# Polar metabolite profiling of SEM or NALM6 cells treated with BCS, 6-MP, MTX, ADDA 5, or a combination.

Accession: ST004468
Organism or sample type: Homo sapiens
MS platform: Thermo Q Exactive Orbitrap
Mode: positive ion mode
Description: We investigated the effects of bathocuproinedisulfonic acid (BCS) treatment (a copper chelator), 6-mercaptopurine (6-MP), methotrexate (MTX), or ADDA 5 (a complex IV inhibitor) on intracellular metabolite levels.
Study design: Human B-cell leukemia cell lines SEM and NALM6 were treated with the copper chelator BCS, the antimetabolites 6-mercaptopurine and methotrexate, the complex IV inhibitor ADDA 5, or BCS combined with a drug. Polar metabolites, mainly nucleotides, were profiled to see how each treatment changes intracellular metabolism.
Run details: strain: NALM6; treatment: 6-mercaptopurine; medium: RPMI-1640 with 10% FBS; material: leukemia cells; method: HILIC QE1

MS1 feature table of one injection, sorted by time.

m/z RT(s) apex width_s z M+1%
710.220 756 5.5e4 16 - -
545.979 756 5.2e4 21 - -
144.102 756 4.3e4 10 - -
169.018 756 4.0e4 15 - -
424.990 756 4.0e4 12 - -
369.054 756 3.5e4 15 - -
680.478 756 2.8e4 16 - -
473.264 756 2.6e4 16 - -
367.005 756 2.6e4 44 - -
136.062 758 4.9e5 13 - -
381.026 758 4.7e5 12 1 13
403.008 758 9.9e4 12 - -
366.066 758 8.1e4 13 - -
371.021 758 6.2e4 16 - -
484.975 759 1.3e5 8 - -
502.002 759 9.1e4 8 - -
216.086 759 6.7e4 15 - -
147.040 759 6.4e4 8 - -
364.098 759 4.6e4 8 - -
506.958 759 4.4e4 13 - -
508.002 761 7.8e4 10 - -
169.977 761 3.8e4 15 - -
428.036 761 2.9e4 15 - -
252.993 761 2.8e4 10 - -
159.076 761 2.6e4 69 - -
158.986 761 2.5e4 13 - -
709.790 762 4.3e4 8 - -
710.363 762 3.3e4 16 - -
203.066 762 3.1e4 12 - -
249.107 762 2.6e4 10 - -
74.096 764 6.4e5 18 - -
125.090 766 7.9e5 28 - -
125.084 766 1.6e5 12 - -
525.082 766 3.2e4 12 - -
455.080 766 2.9e4 13 - -
440.942 766 2.6e4 16 - -
119.085 767 5.0e4 13 - -
98.071 769 1.9e5 5 - -
74.096 771 4.7e5 7 - -
119.085 781 4.8e4 10 - -
258.109 784 4.3e4 13 - -
621.151 785 3.7e4 16 - -
182.190 785 2.6e4 30 - -
98.071 789 2.9e5 10 1 7
100.063 789 1.5e5 10 - -
72.068 789 5.4e4 7 - -
615.032 789 4.1e4 23 - -
828.253 789 3.3e4 7 - -
483.991 789 3.0e4 28 - -
857.369 789 2.9e4 11 - -
347.071 790 7.7e4 10 - -
119.085 790 6.4e4 11 - -
178.061 790 2.6e4 15 - -
714.891 795 2.6e4 13 - -
75.055 797 2.3e5 10 - -
120.065 797 1.3e5 13 - -
380.129 797 5.1e4 10 - -
304.066 799 7.9e5 10 1 13
98.071 799 6.3e5 10 - -
136.062 799 5.0e5 38 - -
367.134 799 4.3e5 11 1 16
99.079 799 4.2e5 16 - -
366.040 799 3.9e5 13 1 11
276.071 799 3.1e5 11 - -
194.044 799 2.6e5 11 1 10
125.084 799 2.2e5 11 - -
212.055 799 2.1e5 11 - -
286.055 799 2.0e5 13 1 15
258.060 799 1.5e5 11 - -
124.083 799 1.3e5 15 - -
388.022 799 1.2e5 13 - -
687.109 799 1.0e5 10 - -
85.039 799 9.9e4 10 - -
74.060 799 8.2e4 13 - -
714.724 799 7.8e4 18 - -
166.050 799 6.6e4 13 - -
76.039 799 6.3e4 10 - -
117.102 799 5.0e4 13 - -
517.996 799 3.6e4 11 - -
124.095 799 3.5e4 8 - -
441.134 799 3.5e4 7 - -
124.050 799 3.3e4 36 - -
555.145 799 3.3e4 10 - -
85.076 799 3.3e4 8 - -
118.122 799 2.7e4 11 - -
73.902 799 2.7e4 8 - -
378.968 799 2.6e4 21 - -
96.044 799 2.5e4 79 - -
112.039 800 1.8e5 13 - -
240.050 800 5.7e4 11 - -
500.970 800 3.7e4 13 - -
176.034 800 3.7e4 11 - -
710.219 800 3.7e4 7 - -
322.096 800 3.6e4 8 - -
222.039 800 3.5e4 13 - -
709.090 800 3.4e4 8 - -
681.098 800 3.3e4 7 - -
401.050 800 3.3e4 11 - -
425.930 800 3.2e4 15 - -
138.018 800 2.7e4 10 - -
